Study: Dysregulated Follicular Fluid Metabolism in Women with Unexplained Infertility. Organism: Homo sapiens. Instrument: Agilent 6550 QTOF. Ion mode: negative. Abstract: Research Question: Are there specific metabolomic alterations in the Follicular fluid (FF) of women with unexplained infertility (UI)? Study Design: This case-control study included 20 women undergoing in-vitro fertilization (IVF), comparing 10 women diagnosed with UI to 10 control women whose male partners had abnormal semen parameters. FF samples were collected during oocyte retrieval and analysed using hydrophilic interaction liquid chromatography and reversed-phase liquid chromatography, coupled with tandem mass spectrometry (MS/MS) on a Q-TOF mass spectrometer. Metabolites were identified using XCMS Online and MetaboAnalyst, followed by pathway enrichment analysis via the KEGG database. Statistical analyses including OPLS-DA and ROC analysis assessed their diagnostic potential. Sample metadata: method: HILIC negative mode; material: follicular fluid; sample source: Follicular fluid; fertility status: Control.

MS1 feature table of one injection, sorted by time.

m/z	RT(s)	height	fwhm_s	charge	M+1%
326.0233	393	4.0e3	128	-	-
155.8615	393	3.4e3	142	-	-
133.0102	393	2.9e3	140	-	-
425.0841	393	2.5e3	30	-	-
205.0306	395	6.5e3	121	1	11
180.0624	398	6.4e3	11	-	-
124.0042	398	5.8e3	13	-	-
459.1602	398	2.2e3	79	-	-
115.9171	404	2.1e3	177	-	-
162.0155	406	3.1e3	165	-	-
571.4876	409	2.6e3	147	1	39
190.0103	409	2.4e3	95	1	19
599.5185	409	2.4e3	142	1	51
282.0348	409	2.3e3	143	-	-
153.0155	415	2.1e3	103	-	-
341.1012	417	2.2e3	13	-	-
377.0788	420	1.7e4	17	1	16
293.1721	425	3.5e3	239	-	-
619.2793	429	1.3e4	13	1	32
145.0581	436	1.5e5	13	1	6
127.0477	436	2.3e4	13	-	-
128.0318	436	1.0e4	13	-	-
595.2792	436	8.1e3	13	-	-
242.0743	436	2.9e3	13	-	-
237.0862	438	3.2e4	15	1	11
131.0790	454	1.4e4	14	-	-
174.0836	454	4.6e3	12	-	-
223.0493	459	2.7e3	18	1	26
364.0900	462	3.1e3	14	1	23
172.8378	479	2.2e3	84	-	-
218.0982	481	3.7e3	21	-	-
248.9674	494	2.9e4	208	-	-
154.0580	494	5.8e3	63	-	-
174.8350	499	2.0e3	82	-	-
168.0256	501	2.1e3	240	-	-
544.1511	504	3.0e3	15	1	30
255.8165	513	1.2e4	121	-	-
221.8373	513	1.0e4	125	-	-
134.8619	514	8.5e3	203	-	-
132.8641	514	7.3e3	208	-	-
226.9633	531	1.2e4	42	-	-
309.0753	531	2.1e3	55	-	-
187.0376	533	7.7e4	23	1	7
186.0410	533	1.8e4	22	-	-
199.8001	533	1.5e4	189	-	-
148.9871	533	7.6e3	33	1	12
286.9289	533	6.5e3	39	1	17
221.0075	536	1.4e5	23	1	10
197.8031	536	3.3e4	189	-	-
298.9834	536	6.4e3	24	1	20
228.9595	536	4.6e3	37	-	-
201.7972	536	3.7e3	186	-	-
194.9894	536	3.4e3	36	1	17
250.9995	536	2.1e3	50	-	-
195.8062	537	2.5e4	189	-	-
293.0277	537	2.2e3	22	-	-
115.0168	539	2.2e3	33	-	-
304.9393	544	5.2e3	48	-	-
417.0650	553	1.1e4	403	1	25
517.5544	558	2.5e3	131	2	60
800.1214	559	3.4e3	281	1	41
373.0759	560	5.7e3	360	-	-
708.0776	560	3.7e3	293	-	-
205.0290	563	2.9e3	122	-	-
353.1375	566	5.8e3	151	1	24
441.1895	567	6.9e3	151	1	21
799.1190	567	6.5e3	283	-	-
311.1622	567	2.4e3	239	1	28
297.0217	568	3.9e3	32	-	-
189.0313	568	2.3e3	7	-	-
251.0317	568	2.0e3	98	-	-
413.1034	569	7.1e3	30	1	32
421.0892	569	3.8e3	19	1	32
128.8883	569	2.9e3	57	-	-
325.1775	569	2.9e3	239	1	23
395.0923	569	2.8e3	60	1	28
331.0636	569	2.2e3	256	-	-
393.2701	570	1.2e4	51	1	23
265.1420	570	7.1e3	239	-	-
416.1180	570	5.9e3	342	1	28
317.0871	570	4.2e3	82	-	-
195.0446	570	3.4e3	103	-	-
331.1012	570	2.7e3	102	-	-
291.0951	570	2.6e3	248	-	-
330.9121	570	2.5e3	68	1	25
359.0940	570	2.4e3	164	-	-
329.0854	570	2.3e3	76	-	-
119.0137	570	2.2e3	127	-	-
487.1545	570	2.1e3	311	1	30
365.2389	573	4.8e3	51	1	23
339.1927	573	2.3e3	239	-	-
325.0117	578	1.0e4	56	-	-
195.0293	578	3.7e3	163	-	-
130.8854	578	3.0e3	64	-	-
257.9191	578	2.7e3	63	-	-
265.0507	578	2.4e3	96	-	-
539.2424	578	2.3e3	43	1	34
209.9294	582	6.4e3	34	-	-
356.9872	582	6.2e3	42	1	26
211.9260	582	2.5e3	41	-	-
314.8944	582	2.4e3	39	-	-
511.2119	582	2.3e3	43	-	-
258.9155	585	1.0e4	66	-	-
294.8816	585	8.3e3	39	-	-
250.0349	585	4.7e3	61	-	-
136.9328	585	2.3e3	34	-	-
259.9147	585	2.2e3	63	-	-
134.9719	585	2.1e3	63	-	-
189.0187	585	2.0e3	70	-	-
247.0359	590	1.1e5	56	1	11
288.9026	590	2.6e4	34	-	-
214.9091	590	1.8e4	34	-	-
235.9149	590	1.0e4	37	-	-
310.8955	590	8.8e3	34	1	21
370.8616	590	7.4e3	34	1	31
293.8850	590	6.9e3	34	-	-
364.8828	590	6.7e3	34	-	-
290.8994	590	6.5e3	41	-	-
287.9054	590	6.3e3	34	-	-
216.9051	590	5.5e3	34	-	-
212.9233	590	4.8e3	34	-	-
336.8919	590	4.7e3	34	1	32
173.9531	590	3.0e3	34	-	-
194.9006	590	2.7e3	47	-	-
346.8713	590	2.3e3	34	1	25
175.9481	590	2.2e3	38	-	-
232.9197	593	1.8e5	34	-	-
234.9156	593	8.1e4	34	-	-
208.9298	593	6.4e4	34	-	-
154.9432	593	4.1e4	34	-	-
286.9060	593	3.6e4	34	-	-
292.8854	593	3.2e4	34	-	-
210.9265	593	3.1e4	34	-	-
172.9536	593	3.0e4	34	-	-
233.9191	593	2.3e4	34	-	-
174.9486	593	2.2e4	41	-	-
236.9123	593	9.5e3	41	-	-
274.8751	593	8.4e3	39	-	-
156.9394	593	8.1e3	41	-	-
268.8955	593	6.2e3	34	-	-
327.0091	593	4.7e3	53	1	23
155.9429	593	4.4e3	34	-	-
434.9638	593	2.8e3	41	-	-
167.0162	593	2.7e3	56	-	-
176.9454	593	2.6e3	41	-	-
215.0260	593	2.6e3	58	-	-
161.8379	596	1.3e4	48	-	-
366.8785	596	5.7e3	39	1	25
270.8922	596	4.5e3	34	-	-
289.9019	596	3.9e3	34	-	-
215.9083	596	2.5e3	34	-	-
215.0008	596	2.3e3	34	-	-
159.8409	601	1.2e4	44	-	-
253.0147	601	5.2e3	53	1	22
352.8513	601	3.3e3	34	-	-
288.0611	601	3.1e3	199	-	-
146.8624	601	3.0e3	65	-	-
144.8654	601	2.9e3	63	-	-
163.8350	604	4.3e3	58	-	-
377.0792	607	5.2e3	66	1	20
296.0743	607	5.1e3	112	-	-
198.9496	607	3.3e3	53	-	-
611.1336	612	4.7e3	404	1	28
210.9683	612	3.8e3	177	-	-
177.0189	612	3.1e3	118	-	-
421.0891	612	3.1e3	18	-	-
441.0941	612	2.9e3	109	1	36
134.0431	617	2.9e3	498	-	-
435.0750	617	2.1e3	103	-	-
517.0530	625	4.4e3	246	-	-
515.0537	625	2.4e3	75	-	-
487.0549	628	2.3e3	129	2	32
464.5589	631	5.4e3	164	-	-
508.0466	637	2.5e4	141	2	59
486.5539	637	4.5e3	143	-	-
464.0571	646	9.4e3	153	1	25
451.0681	650	2.0e3	103	-	-
486.0517	659	7.5e3	162	-	-
174.8344	667	2.8e3	404	-	-
220.8399	669	2.2e3	379	-	-
128.0316	681	1.7e4	25	1	9
221.8370	700	1.7e4	380	-	-
219.8401	705	2.5e4	382	-	-
184.8716	713	3.2e3	377	-	-
259.8100	717	6.5e3	380	1	12
255.8162	725	1.9e4	380	-	-
257.8133	730	1.8e4	380	-	-
223.8339	731	3.4e3	380	-	-
124.0115	742	3.6e3	30	-	-
167.0171	743	3.2e5	28	1	5
193.8104	743	3.8e3	346	-	-
335.0424	746	3.9e3	23	1	15
422.1208	751	2.2e3	41	1	24
158.8422	752	6.3e3	327	-	-
197.8030	757	6.3e4	376	-	-
195.8060	757	4.9e4	371	-	-
166.8287	757	3.8e3	314	-	-
201.7969	759	5.8e3	373	-	-
162.8349	763	1.0e5	332	-	-
160.8379	765	1.1e5	327	-	-
164.8317	773	3.0e4	333	-	-
199.7999	773	3.0e4	379	-	-
191.0510	808	6.1e3	40	-	-
179.0511	822	3.1e3	38	-	-
135.0259	843	6.0e3	44	-	-
195.0445	844	2.7e3	82	-	-
146.0411	878	3.4e3	19	-	-
165.0352	887	2.6e3	50	-	-
195.0448	910	1.0e4	57	-	-
191.0147	914	2.0e3	37	-	-
172.8369	951	3.0e3	405	-	-
173.0408	961	3.7e3	183	-	-
697.4547	997	2.8e3	11	1	45
711.4710	998	3.2e3	11	1	45
725.4856	999	4.2e3	12	1	54
409.3018	1003	2.3e3	7	-	-
581.4223	1005	3.5e3	13	1	33
527.3275	1005	3.3e3	14	1	41
155.8611	1005	2.8e3	50	-	-
508.0466	1008	3.2e4	56	2	59
464.0571	1008	1.1e4	56	2	63
486.0516	1008	9.1e3	56	2	58
499.3538	1008	5.7e3	11	1	29
517.0516	1008	5.2e3	51	1	27
153.8642	1008	4.4e3	46	-	-
535.3296	1008	3.5e3	11	-	-
281.2416	1008	2.3e3	11	-	-
457.3082	1008	2.1e3	14	-	-
283.2580	1011	8.3e3	15	-	-
255.2268	1011	6.2e3	17	-	-
451.0648	1011	2.1e3	44	-	-
495.0552	1016	2.4e3	53	-	-
599.5186	1022	1.5e4	22	1	36
517.5536	1024	2.9e3	45	-	-
487.0507	1024	2.1e3	30	-	-
627.5492	1026	3.8e3	21	1	46
353.1931	1030	5.0e3	34	1	22
846.6444	1030	2.6e3	21	1	84
397.2176	1030	2.3e3	35	-	-
309.1670	1032	9.6e3	28	1	15
421.2185	1032	4.7e3	28	1	28
311.1623	1035	1.5e4	36	1	18
339.1931	1035	1.1e4	38	1	22
297.1467	1035	4.6e3	38	1	19
337.1984	1035	4.2e3	26	1	24
849.6464	1035	2.7e3	26	-	-
381.2242	1035	2.2e3	23	1	27
265.1422	1037	4.2e4	28	1	12
293.1724	1037	1.8e4	30	1	18
325.1775	1037	1.3e4	36	1	22
473.2741	1037	9.6e3	21	1	33
666.0486	1037	6.2e3	13	1	47
126.9010	1037	2.1e3	41	-	-
331.0973	1041	2.7e3	37	-	-
136.8881	1043	7.5e3	215	-	-
210.9264	1057	2.2e3	21	-	-
208.9295	1060	3.7e3	23	-	-
115.9171	1060	3.6e3	16	-	-
232.9194	1062	1.1e4	21	-	-
234.9158	1062	3.8e3	18	-	-
172.9537	1062	3.3e3	19	-	-
154.9434	1062	2.9e3	21	-	-
194.9009	1064	3.4e3	66	-	-
136.8597	1064	3.4e3	193	-	-
286.9056	1064	2.7e3	21	1	17
292.8856	1064	2.1e3	19	-	-
827.1108	1066	2.3e3	215	1	57
708.0778	1068	5.6e3	212	1	48
167.8324	1075	2.6e3	162	-	-
616.0518	1075	2.1e3	231	-	-
134.8910	1077	2.3e4	215	-	-
799.1198	1077	1.4e4	212	1	48
169.8296	1082	3.4e3	148	-	-
135.8913	1085	2.9e3	195	-	-
116.9251	1086	1.0e4	189	-	-
396.2709	1091	2.2e3	256	-	-
331.0920	1110	2.4e3	162	-	-
254.0401	1120	4.1e3	168	-	-
326.0238	1122	7.6e3	190	-	-
282.0348	1131	5.3e3	170	-	-
371.0990	1142	2.4e3	219	-	-
238.0456	1145	2.4e3	175	-	-
395.2682	1151	9.1e3	256	-	-
365.2396	1157	1.3e4	256	-	-
414.1379	1167	2.3e3	112	-	-
190.0102	1167	2.1e3	206	-	-
366.2428	1176	3.2e3	238	-	-
357.0830	1176	2.4e3	243	-	-
394.2738	1192	6.3e3	260	-	-
343.1018	1198	2.1e3	179	1	23
367.2367	1210	5.0e3	260	-	-
331.0890	1228	2.1e3	98	-	-
452.9891	1238	2.1e3	41	-	-
388.9792	1239	3.3e3	35	-	-
464.9891	1239	2.5e3	30	-	-
368.9742	1239	2.5e3	24	-	-
482.9829	1239	2.1e3	37	-	-
400.9804	1239	2.1e3	25	-	-
382.9883	1241	2.1e3	28	-	-
350.9822	1245	3.7e3	30	-	-
338.9831	1245	2.3e3	33	-	-
318.9776	1245	2.3e3	28	-	-
268.9799	1248	3.2e3	21	-	-
332.9913	1248	2.8e3	31	-	-
370.9878	1250	3.0e3	38	-	-
256.9807	1250	2.4e3	21	-	-
300.9861	1250	2.3e3	25	-	-
288.9865	1250	2.2e3	25	-	-
666.0432	1255	2.7e3	20	-	-
238.9903	1258	2.3e3	18	-	-
206.9848	1258	2.2e3	16	-	-
148.9486	1258	2.1e3	25	-	-
149.9909	1260	1.3e4	15	-	-
100.9432	1262	2.8e4	14	-	-
698.9003	1266	3.5e3	16	-	-
648.9039	1268	2.4e3	13	-	-
248.9684	1270	3.4e6	15	1	2
471.9340	1270	6.9e3	13	-	-
532.9164	1270	2.8e3	15	-	-
560.8653	1273	3.2e3	13	-	-
241.0443	1279	3.1e3	18	-	-
346.8647	1279	2.7e3	40	-	-
479.3475	1281	2.1e3	33	-	-
180.9856	1284	3.6e3	18	-	-
529.2960	1284	2.8e3	13	-	-
513.3017	1284	2.1e3	13	-	-
337.1993	1288	2.6e4	14	1	16
135.9674	1288	1.2e4	13	-	-
421.2190	1288	9.4e3	15	1	24
485.2709	1288	5.1e3	14	-	-
469.2766	1288	3.7e3	15	-	-
130.9896	1288	3.0e3	32	-	-
196.9802	1288	2.5e3	22	-	-
309.1686	1292	7.6e4	16	1	16
353.1947	1292	4.3e4	16	1	17
397.2197	1292	2.2e4	16	1	19
381.2252	1292	1.3e4	18	1	22
251.0149	1292	1.2e4	14	1	13
321.2046	1292	9.7e3	16	1	18
441.2455	1292	9.3e3	18	1	23
425.2506	1292	7.3e3	18	1	26
367.1241	1292	2.6e3	15	-	-
230.9823	1292	2.5e3	24	-	-
411.1526	1292	2.1e3	12	-	-
339.1944	1294	1.6e5	38	1	17
293.1739	1294	1.4e5	19	1	14
385.1295	1294	4.1e3	38	-	-
351.1311	1294	4.0e3	15	-	-
489.2693	1294	3.4e3	27	1	31
279.1577	1294	2.1e3	12	-	-
265.1435	1296	4.5e5	17	1	12
323.1003	1296	1.2e4	17	1	15
325.1790	1300	2.1e5	34	1	18
170.9840	1300	2.1e3	37	-	-
385.0972	1300	2.1e3	62	-	-
465.2973	1303	1.6e4	38	1	34
383.1363	1303	1.2e4	34	1	23
279.1212	1303	2.3e3	28	-	-
399.1108	1303	2.2e3	57	-	-
311.1636	1307	2.3e5	34	1	16
369.1206	1307	1.2e4	50	1	25
152.9850	1311	2.7e3	22	-	-
297.1477	1315	7.3e4	30	1	18
355.1055	1315	4.9e3	30	1	21
473.2750	1316	1.6e4	17	1	29
112.9823	1318	2.1e4	22	-	-
616.4523	1318	4.4e3	30	1	42
323.1618	1318	2.1e3	36	-	-
126.9018	1322	2.9e5	15	-	-
590.4370	1322	1.0e4	31	1	33
691.4534	1322	2.2e3	19	-	-
604.4529	1324	3.6e4	29	1	37
397.1519	1324	1.1e4	21	1	20
663.4211	1324	2.8e3	15	-	-
618.4674	1327	1.2e4	22	1	37
212.0013	1330	2.2e3	15	-	-
146.9840	1330	2.2e3	23	-	-
110.9727	1347	6.7e3	21	-	-
199.0025	1358	4.8e3	31	-	-
